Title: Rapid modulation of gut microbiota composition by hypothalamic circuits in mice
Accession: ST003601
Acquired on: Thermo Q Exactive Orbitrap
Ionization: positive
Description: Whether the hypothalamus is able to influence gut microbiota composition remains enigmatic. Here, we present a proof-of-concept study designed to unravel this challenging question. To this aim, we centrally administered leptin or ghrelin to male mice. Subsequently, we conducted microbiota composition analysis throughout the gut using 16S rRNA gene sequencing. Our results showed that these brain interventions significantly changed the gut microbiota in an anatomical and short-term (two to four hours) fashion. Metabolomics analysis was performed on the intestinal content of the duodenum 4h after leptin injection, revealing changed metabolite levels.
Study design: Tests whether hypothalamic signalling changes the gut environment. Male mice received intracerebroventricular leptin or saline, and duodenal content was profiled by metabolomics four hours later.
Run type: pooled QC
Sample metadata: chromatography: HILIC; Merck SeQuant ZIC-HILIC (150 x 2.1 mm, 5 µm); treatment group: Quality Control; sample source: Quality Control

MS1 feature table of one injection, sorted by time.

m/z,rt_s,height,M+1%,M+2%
79.9897,6,2.8e5,-,-
81.0478,6,9.2e4,-,-
60.0447,13,3.2e5,-,-
67.0418,13,2.4e5,-,-
62.0603,13,2.3e5,-,-
83.0807,16,1.3e5,-,-
60.0810,26,3.0e5,-,-
81.0648,26,4.4e4,-,-
105.0423,29,9.2e5,-,-
64.0160,29,8.2e5,3,-
72.0808,29,6.6e5,-,-
83.0400,29,1.8e5,-,-
88.0756,32,4.3e5,-,-
60.0447,32,3.8e5,-,-
139.1190,32,3.3e5,-,-
81.0254,32,5.2e4,-,-
114.0705,32,5.1e4,-,-
82.0527,36,8.2e4,-,-
96.0574,36,5.5e4,-,-
83.0807,39,1.6e5,-,-
298.2736,42,2.3e5,-,-
108.0574,42,1.0e5,-,-
83.0691,42,4.5e4,-,-
122.0963,45,5.3e5,8,-
83.0812,45,1.2e5,-,-
95.0572,45,5.1e4,-,-
309.2421,52,1.0e6,-,-
520.5081,55,1.5e6,36,-
353.2684,55,9.3e5,-,-
369.3512,55,9.2e5,29,-
372.3105,55,7.6e5,22,-
351.2528,55,5.6e5,-,-
388.3049,55,3.3e5,-,-
295.2265,55,2.0e5,-,-
279.2317,55,2.0e5,-,-
312.2894,55,1.5e5,-,-
377.3230,55,8.6e4,-,-
348.3105,55,4.3e4,-,-
171.1492,59,9.5e5,-,-
121.0648,59,9.0e5,-,-
